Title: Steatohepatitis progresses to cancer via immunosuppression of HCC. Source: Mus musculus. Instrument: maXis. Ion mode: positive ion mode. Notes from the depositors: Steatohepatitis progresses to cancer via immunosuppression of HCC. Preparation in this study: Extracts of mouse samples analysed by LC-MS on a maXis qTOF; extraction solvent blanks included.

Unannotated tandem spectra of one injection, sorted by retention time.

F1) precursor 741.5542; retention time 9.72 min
peaks <- data.frame(mz = c(97.1027, 121.0995, 135.1142, 184.0725, 208.9930, 241.0194, 242.0282, 243.0149, 245.0311, 247.0267, 247.2417, 253.1351, 254.1302, 259.0420, 265.2511, 339.2951, 355.1917, 379.2788, 380.2870, 381.2874, 382.2944, 383.7648, 384.2589, 384.7629, 385.2600, 385.7596, 386.2602, 386.7610, 411.2129, 412.2192, 413.2207, 415.2123, 562.4026, 563.4166, 563.9047, 565.4162),
  rel = c(7, 7, 5, 23, 4, 8, 5, 6, 12, 5, 8, 6, 9, 5, 20, 7, 12, 10, 20, 25, 10, 15, 25, 14, 100, 54, 53, 15, 10, 5, 36, 15, 7, 10, 11, 6))

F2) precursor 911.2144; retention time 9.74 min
peaks <- data.frame(mz = c(112.0280, 223.0485, 244.1502, 321.2079, 339.2208, 357.2270, 376.2724, 376.7740, 377.2750, 378.2725, 554.4211, 554.9213, 555.4219, 555.9246, 556.4146),
  rel = c(6, 5, 13, 4, 7, 2, 100, 45, 13, 3, 82, 46, 20, 4, 2))

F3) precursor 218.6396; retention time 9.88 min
peaks <- data.frame(mz = c(78.9683, 81.0714, 95.0925, 100.0393, 100.9909, 107.0867, 112.9905, 131.0009, 135.9267, 149.0089, 149.1309, 167.0199, 178.1162, 183.1741, 198.1264, 202.1184, 207.1097, 207.1328, 216.1374, 217.1002),
  rel = c(8, 19, 8, 8, 9, 7, 14, 49, 7, 49, 17, 27, 8, 7, 17, 9, 10, 100, 8, 79))

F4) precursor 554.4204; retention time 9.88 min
peaks <- data.frame(mz = c(83.0858, 109.1037, 121.0992, 130.9999, 131.0837, 135.1172, 223.0455, 223.0662, 224.0561, 244.1505, 246.1542, 247.2411, 253.1552, 283.2608, 321.2125, 339.2210, 339.2822, 340.2214, 340.2945, 357.2246, 358.2269, 369.3298, 376.2730, 376.7765, 377.2700, 377.7803, 378.2740, 382.3419, 385.2784, 395.2426, 410.3736, 413.2527, 478.3365, 551.3407, 551.3777, 554.4209),
  rel = c(3, 4, 3, 5, 2, 4, 9, 4, 3, 13, 2, 3, 3, 2, 11, 24, 4, 7, 3, 5, 4, 2, 100, 54, 7, 4, 6, 2, 4, 4, 3, 4, 2, 2, 4, 20))

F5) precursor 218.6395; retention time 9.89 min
peaks <- data.frame(mz = c(81.0698, 83.0877, 97.0984, 111.0795, 124.0868, 124.1235, 125.1393, 130.9997, 133.1021, 149.0152, 149.1306, 167.0338, 198.1226, 201.1163, 207.1326, 217.1048),
  rel = c(6, 6, 5, 7, 8, 4, 8, 21, 7, 12, 5, 10, 7, 6, 58, 100))

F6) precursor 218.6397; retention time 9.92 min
peaks <- data.frame(mz = c(83.0862, 97.1025, 109.1003, 112.9900, 130.9923, 132.0015, 135.1019, 137.0812, 137.1348, 138.9059, 140.0678, 152.0824, 174.0972, 176.9557, 202.0555, 207.1307, 216.1380, 217.0711, 217.1036),
  rel = c(4, 5, 4, 4, 5, 5, 4, 5, 5, 5, 3, 6, 5, 5, 5, 13, 3, 13, 100))

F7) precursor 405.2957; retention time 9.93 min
peaks <- data.frame(mz = c(86.0934, 165.0988, 171.1065, 171.1374, 172.1430, 199.1121, 209.0201, 221.0028, 247.1605, 261.1659, 315.2670, 337.1905, 338.2011, 338.8236, 340.2166, 355.2159, 361.2334, 367.3459, 391.3412, 402.7659, 403.2411, 403.3350, 405.2959),
  rel = c(1, 1, 1, 11, 1, 1, 1, 1, 1, 1, 1, 1, 1, 1, 1, 1, 1, 1, 1, 1, 1, 1, 100))

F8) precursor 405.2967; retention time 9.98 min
peaks <- data.frame(mz = c(100.1219, 133.0798, 137.0525, 149.0828, 161.0193, 164.9915, 171.1349, 189.0906, 195.0071, 218.9298, 226.2024, 231.0900, 242.0750, 245.0938, 260.1028, 281.2820, 285.1586, 319.1065, 321.2236, 326.1628, 327.2766, 337.2095, 338.2107, 344.1746, 361.1883, 369.0758, 369.1739, 385.1661, 391.3245, 400.4728, 401.0486, 403.2453, 403.2984, 405.2975),
  rel = c(3, 2, 4, 2, 2, 2, 23, 1, 1, 1, 2, 2, 1, 2, 2, 2, 3, 3, 2, 3, 1, 2, 1, 2, 2, 2, 2, 2, 1, 1, 1, 2, 2, 100))

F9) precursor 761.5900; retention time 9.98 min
peaks <- data.frame(mz = c(163.0130, 184.0738, 185.0842, 343.1923, 377.2675, 379.2819, 380.2845, 381.2832, 405.2957, 406.3030, 407.3034, 478.3398, 479.3217, 588.8978, 758.5593),
  rel = c(2, 28, 2, 4, 3, 35, 5, 2, 100, 25, 3, 4, 2, 4, 3))

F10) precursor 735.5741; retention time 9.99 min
peaks <- data.frame(mz = c(124.9981, 184.0719, 185.0763, 186.0769, 350.3005, 377.2632, 379.2803, 380.2816, 381.2819, 732.5505, 733.5569),
  rel = c(3, 83, 6, 4, 3, 6, 100, 32, 2, 23, 10))

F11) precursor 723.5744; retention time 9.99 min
peaks <- data.frame(mz = c(184.0743, 264.2835, 337.2772, 361.2738, 367.2203, 367.2831, 368.2808, 377.2628, 379.2223, 379.2809, 380.2859, 381.2829, 478.3284, 479.3289, 542.4835, 544.5071, 585.5283, 588.9048, 589.4014, 591.9568, 666.4884, 668.5060, 719.5569, 720.5560),
  rel = c(7, 2, 4, 3, 3, 25, 4, 5, 4, 100, 17, 3, 4, 2, 2, 2, 8, 4, 2, 2, 3, 3, 2, 3))

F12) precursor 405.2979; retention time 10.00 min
peaks <- data.frame(mz = c(81.0679, 97.0651, 145.0064, 145.0502, 149.0064, 165.0978, 171.1134, 171.1357, 174.9450, 175.1457, 209.0055, 220.8867, 266.2540, 272.0030, 319.2596, 322.1685, 325.1593, 326.1630, 339.2249, 341.1781, 344.0437, 349.2151, 355.2177, 377.3115, 391.7603, 400.4334, 403.1393, 403.2504, 403.2833, 405.2943),
  rel = c(6, 7, 4, 7, 5, 6, 8, 8, 4, 7, 7, 3, 4, 4, 10, 5, 8, 5, 4, 3, 6, 6, 3, 4, 4, 3, 4, 4, 19, 100))

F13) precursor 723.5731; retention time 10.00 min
peaks <- data.frame(mz = c(81.0662, 132.1038, 146.9780, 161.1318, 184.0687, 266.2891, 285.1424, 337.2708, 339.2856, 343.1978, 344.2030, 361.2703, 367.2798, 368.2808, 377.2627, 379.2819, 380.2857, 382.2842, 418.7497, 478.3231, 480.3325, 527.3377, 542.5167, 544.8231, 545.4476, 557.9056, 584.5082, 585.5261, 587.8831, 588.9102, 589.9387, 668.4875, 669.4423, 720.5347, 721.4599, 721.5488),
  rel = c(3, 3, 13, 4, 4, 4, 3, 9, 11, 6, 3, 7, 34, 11, 6, 100, 22, 4, 3, 6, 3, 3, 4, 3, 4, 3, 3, 16, 3, 7, 3, 5, 6, 4, 3, 6))

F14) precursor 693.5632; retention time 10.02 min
peaks <- data.frame(mz = c(123.1146, 137.1314, 184.0721, 210.0763, 217.0438, 268.2522, 291.1973, 307.2712, 314.2823, 317.2022, 320.0019, 325.1972, 337.2439, 353.2651, 361.2057, 380.7639, 389.1082, 413.2172, 415.7723, 421.7692, 423.7761, 424.2720, 479.3313, 550.9059, 551.5062, 552.5096, 559.4011, 561.4059, 577.3693, 579.3419, 625.2033, 668.0114, 690.4911, 691.4368, 691.5131, 693.5627),
  rel = c(2, 2, 3, 1, 2, 1, 1, 1, 2, 2, 2, 2, 2, 6, 2, 2, 1, 2, 1, 1, 5, 2, 2, 1, 9, 2, 1, 3, 1, 1, 2, 2, 2, 2, 2, 100))

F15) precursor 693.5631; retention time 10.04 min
peaks <- data.frame(mz = c(81.0698, 125.1385, 169.9704, 184.0737, 217.1424, 293.1493, 294.1106, 335.2798, 337.1581, 339.2087, 342.1252, 346.2438, 353.2042, 353.2712, 361.2084, 379.2794, 381.2924, 411.2641, 411.7700, 412.5086, 423.3107, 423.7651, 434.7914, 437.3280, 537.4811, 551.4602, 551.5015, 551.5599, 551.7403, 552.5123, 559.4169, 565.9263, 626.4120, 690.5234, 691.4944, 693.5634),
  rel = c(4, 3, 2, 3, 2, 3, 3, 2, 3, 3, 2, 2, 2, 4, 2, 4, 2, 2, 3, 2, 2, 4, 2, 3, 2, 3, 10, 2, 2, 2, 2, 2, 3, 2, 2, 100))

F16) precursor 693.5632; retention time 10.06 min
peaks <- data.frame(mz = c(140.9827, 184.0702, 195.9342, 224.9477, 239.9610, 248.0188, 268.2746, 271.1159, 283.1454, 337.1670, 339.1613, 344.2151, 347.2577, 354.1866, 358.2274, 363.2783, 393.3244, 410.2139, 411.2705, 432.7909, 478.4000, 483.2463, 504.3544, 514.8095, 551.5125, 552.4966, 556.6894, 562.8670, 572.5103, 618.1830, 635.4224, 645.6992, 675.5518, 691.3171, 691.3580, 693.5634),
  rel = c(4, 11, 3, 3, 2, 3, 3, 3, 3, 5, 7, 3, 4, 3, 3, 3, 3, 3, 5, 4, 3, 3, 4, 3, 10, 4, 3, 3, 4, 3, 3, 3, 3, 3, 3, 100))

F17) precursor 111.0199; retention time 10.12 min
peaks <- data.frame(mz = c(78.9991, 79.0180, 84.9448, 87.0030, 88.0055, 96.0097, 97.0100, 98.0086, 99.0170, 100.0119, 106.0171),
  rel = c(21, 24, 19, 77, 20, 48, 100, 20, 26, 27, 41))

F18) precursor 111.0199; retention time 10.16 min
peaks <- data.frame(mz = c(78.9993, 83.9979, 87.0058, 88.0042, 96.0059, 97.0073, 99.0121, 100.0144, 106.0132),
  rel = c(58, 45, 29, 100, 26, 82, 59, 31, 30))

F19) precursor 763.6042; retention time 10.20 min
peaks <- data.frame(mz = c(123.0551, 124.9959, 131.0571, 184.0289, 184.0724, 188.9984, 211.1717, 241.0810, 248.0478, 289.2497, 296.1280, 393.2419, 393.2968, 394.3018, 394.4873, 395.3009, 405.2901, 410.7583, 450.2991, 504.3425, 525.2280, 574.3853, 574.8119, 583.4734, 597.9020, 608.9233, 627.5383, 675.7823, 719.4778, 734.5607, 740.2620, 760.5132, 760.6000, 761.5369, 761.6249),
  rel = c(2, 4, 2, 2, 45, 4, 2, 2, 2, 3, 3, 3, 100, 25, 3, 4, 2, 2, 2, 2, 2, 2, 2, 2, 3, 2, 8, 3, 3, 2, 2, 2, 3, 3, 3))

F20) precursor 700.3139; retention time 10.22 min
peaks <- data.frame(mz = c(125.0002, 184.0726, 185.0746, 581.2375, 637.3001, 638.3104, 659.2856, 660.2953, 661.2876),
  rel = c(4, 40, 2, 3, 4, 2, 100, 35, 8))

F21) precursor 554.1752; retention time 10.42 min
peaks <- data.frame(mz = c(147.0672, 149.0424, 167.0522, 191.0005, 207.0316, 208.0327, 209.0139, 223.0173, 223.0614, 224.0621, 225.0427, 226.0374, 227.0386, 265.0156, 266.9963, 268.0023, 281.0489, 282.0534, 283.0378, 284.0260, 285.0064, 286.0057, 297.0760, 299.0599, 300.0595, 343.1961, 355.0674, 356.0711, 357.0664, 359.0272, 371.0982, 372.0994, 373.0989, 387.2757, 410.7625, 447.1126),
  rel = c(5, 4, 4, 4, 20, 5, 7, 7, 67, 10, 49, 8, 6, 10, 17, 6, 15, 6, 4, 4, 34, 9, 12, 38, 12, 7, 37, 10, 10, 4, 100, 33, 22, 4, 10, 5))

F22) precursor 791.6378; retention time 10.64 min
peaks <- data.frame(mz = c(86.0938, 124.9988, 184.0373, 184.0718, 185.0757, 407.3116, 408.3179, 409.3214, 651.5351, 652.5345, 654.5480, 788.5301, 788.6180, 789.6178),
  rel = c(2, 4, 3, 100, 5, 50, 11, 2, 6, 2, 3, 2, 43, 22))

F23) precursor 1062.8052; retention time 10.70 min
peaks <- data.frame(mz = c(146.9803, 549.4881, 550.4885, 571.4675, 572.4766, 695.4623, 696.4606, 754.5342, 755.5374, 756.5414),
  rel = c(10, 7, 2, 7, 5, 8, 2, 100, 40, 10))

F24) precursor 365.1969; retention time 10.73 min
peaks <- data.frame(mz = c(125.0686, 142.9833, 142.9993, 152.9986, 155.0061, 162.1400, 164.9954, 167.0068, 169.0348, 170.9949, 174.9899, 178.9697, 181.0518, 183.0458, 184.9825, 185.0070, 189.0103, 193.0345, 194.0297, 199.0033, 199.0230, 213.0142, 213.0448, 223.0924, 225.0848, 226.0461, 227.0275, 240.0626, 265.1039, 281.1060, 292.1983, 305.1034, 323.2178, 336.1629, 363.1833, 365.1972),
  rel = c(8, 7, 7, 11, 11, 6, 6, 6, 5, 9, 17, 8, 6, 6, 6, 5, 18, 8, 7, 9, 7, 10, 7, 7, 5, 5, 7, 6, 6, 6, 5, 7, 5, 5, 10, 100))

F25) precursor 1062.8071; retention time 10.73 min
peaks <- data.frame(mz = c(86.0928, 146.9808, 191.1096, 237.2202, 439.2156, 549.4888, 550.4918, 571.4617, 572.4743, 693.5819, 695.4625, 696.4730, 697.4745, 754.4476, 754.5338, 755.5386, 756.5383, 757.5291),
  rel = c(2, 19, 2, 3, 2, 9, 3, 13, 6, 3, 17, 9, 4, 5, 100, 57, 10, 3))

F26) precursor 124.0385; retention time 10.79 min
peaks <- data.frame(mz = c(84.0477, 124.0386),
  rel = c(4, 100))

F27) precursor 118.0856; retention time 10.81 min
peaks <- data.frame(mz = c(116.9712, 117.9578, 117.9801, 118.0442, 118.0855),
  rel = c(11, 14, 4, 6, 100))

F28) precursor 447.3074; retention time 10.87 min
peaks <- data.frame(mz = c(85.1029, 136.0778, 183.0380, 188.9837, 202.1326, 240.1117, 255.0298, 283.1662, 291.1611, 293.1737, 320.2357, 326.0701, 339.2213, 340.2877, 341.1953, 369.3507, 374.1747, 387.2196, 413.1997, 422.1232, 439.4659, 444.3762, 445.2501, 445.3723, 447.3043),
  rel = c(5, 3, 14, 2, 2, 3, 3, 3, 4, 4, 3, 3, 3, 3, 4, 2, 4, 2, 3, 3, 2, 3, 3, 3, 100))

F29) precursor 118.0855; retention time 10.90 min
peaks <- data.frame(mz = c(76.9350, 118.0869),
  rel = c(5, 100))

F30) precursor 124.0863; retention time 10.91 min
peaks <- data.frame(mz = c(78.0307, 124.0858),
  rel = c(2, 100))

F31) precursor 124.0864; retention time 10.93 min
peaks <- data.frame(mz = c(116.9814, 124.0861),
  rel = c(5, 100))

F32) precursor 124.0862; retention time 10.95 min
peaks <- data.frame(mz = c(116.9717, 124.0858),
  rel = c(9, 100))

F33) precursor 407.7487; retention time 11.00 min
peaks <- data.frame(mz = c(95.0814, 122.8919, 131.0015, 144.9873, 163.0184, 169.0152, 181.0232, 181.0523, 184.0719, 185.0111, 185.0370, 190.9904, 192.0109, 198.0443, 200.9930, 201.0202, 213.0379, 219.0041, 223.0613, 225.0153, 226.0114, 230.7985, 234.9458, 236.0726, 238.0728, 253.1288, 332.1683, 334.1595, 335.1688, 337.0650, 337.1657, 338.1707, 360.1845, 396.2448, 401.6915, 407.7469),
  rel = c(11, 11, 11, 13, 43, 12, 17, 14, 24, 13, 14, 13, 12, 14, 12, 17, 11, 20, 13, 12, 12, 17, 11, 13, 14, 13, 17, 36, 12, 18, 100, 26, 16, 20, 21, 14))

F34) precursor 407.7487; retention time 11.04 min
peaks <- data.frame(mz = c(86.0945, 124.9961, 130.9953, 136.9789, 147.9890, 153.0176, 154.9924, 155.9861, 163.0140, 174.9955, 175.9977, 178.9846, 179.0350, 181.0233, 184.0697, 185.0068, 193.0099, 199.0210, 210.8874, 213.0307, 217.0263, 225.0356, 226.0590, 241.0431, 289.1261, 312.0698, 312.2870, 334.1542, 335.1745, 337.1659, 340.1662, 342.1611, 343.4159, 352.1678, 405.3021, 407.7450),
  rel = c(22, 18, 21, 25, 21, 19, 18, 18, 52, 26, 24, 27, 18, 23, 19, 26, 19, 33, 20, 44, 25, 24, 24, 19, 22, 19, 19, 38, 24, 100, 58, 21, 20, 21, 20, 38))

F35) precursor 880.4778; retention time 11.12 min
peaks <- data.frame(mz = c(104.1057, 147.1154, 160.1254, 184.0740, 193.9274, 204.0914, 266.1321, 268.9998, 283.9947, 284.9826, 286.0683, 303.9804, 305.9806, 306.9773, 307.9791, 323.0126, 385.2650, 413.3922, 496.2427, 531.4298, 556.6133, 560.2096, 562.2729, 568.9117, 576.5013, 599.5353, 600.4874, 606.2345, 626.8829, 706.3817, 798.4934, 838.4633, 841.4949, 859.5048, 878.6953, 880.4742),
  rel = c(5, 6, 7, 19, 5, 6, 7, 7, 9, 7, 6, 6, 100, 16, 7, 5, 9, 5, 5, 5, 6, 7, 8, 6, 12, 6, 6, 6, 6, 6, 6, 7, 7, 7, 7, 99))

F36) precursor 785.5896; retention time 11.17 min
peaks <- data.frame(mz = c(86.0965, 124.9990, 146.9804, 184.0723, 185.0760, 598.4865, 722.4816, 781.5576, 782.5649, 783.5736, 785.5941),
  rel = c(3, 3, 4, 100, 6, 2, 3, 8, 22, 9, 7))

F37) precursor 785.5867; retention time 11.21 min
peaks <- data.frame(mz = c(86.0966, 124.9981, 146.9812, 184.0722, 185.0752, 575.5058, 576.5052, 577.5125, 597.4847, 598.4867, 599.4924, 722.4825, 723.4845, 781.5547, 782.5600, 783.5623, 785.5883),
  rel = c(4, 3, 28, 100, 7, 2, 7, 4, 3, 16, 8, 14, 12, 64, 58, 14, 6))

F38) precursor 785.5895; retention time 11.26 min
peaks <- data.frame(mz = c(86.0965, 124.9984, 146.9809, 147.9835, 184.0720, 185.0759, 576.5076, 577.5073, 597.4852, 598.4878, 599.4920, 722.4807, 723.4857, 724.4848, 781.5550, 782.5584, 783.5672, 785.5892),
  rel = c(4, 3, 25, 3, 100, 6, 8, 3, 2, 14, 8, 13, 9, 2, 56, 54, 13, 13))

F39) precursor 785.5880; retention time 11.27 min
peaks <- data.frame(mz = c(124.9995, 146.9806, 184.0721, 185.0757, 576.5030, 598.4868, 599.4908, 722.4765, 723.4830, 781.5543, 782.5612, 783.5646, 785.5861),
  rel = c(4, 11, 100, 8, 2, 6, 4, 5, 3, 29, 34, 11, 11))

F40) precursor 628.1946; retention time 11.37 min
peaks <- data.frame(mz = c(149.0426, 207.0294, 223.0614, 224.0642, 225.0444, 226.0400, 227.0279, 265.0210, 266.9957, 267.9978, 281.0500, 282.0487, 283.0365, 285.0069, 286.0145, 287.0021, 297.0798, 299.0617, 300.0640, 301.0647, 355.0690, 356.0695, 357.0679, 359.0258, 360.0323, 361.0342, 371.0988, 372.0993, 373.0983, 374.1048, 429.0838, 445.1206, 446.1206, 447.1153, 448.1161, 595.1520),
  rel = c(7, 15, 50, 13, 32, 7, 5, 8, 19, 8, 11, 5, 7, 24, 5, 4, 10, 46, 6, 4, 70, 21, 19, 15, 7, 7, 100, 31, 23, 5, 7, 29, 11, 6, 5, 5))
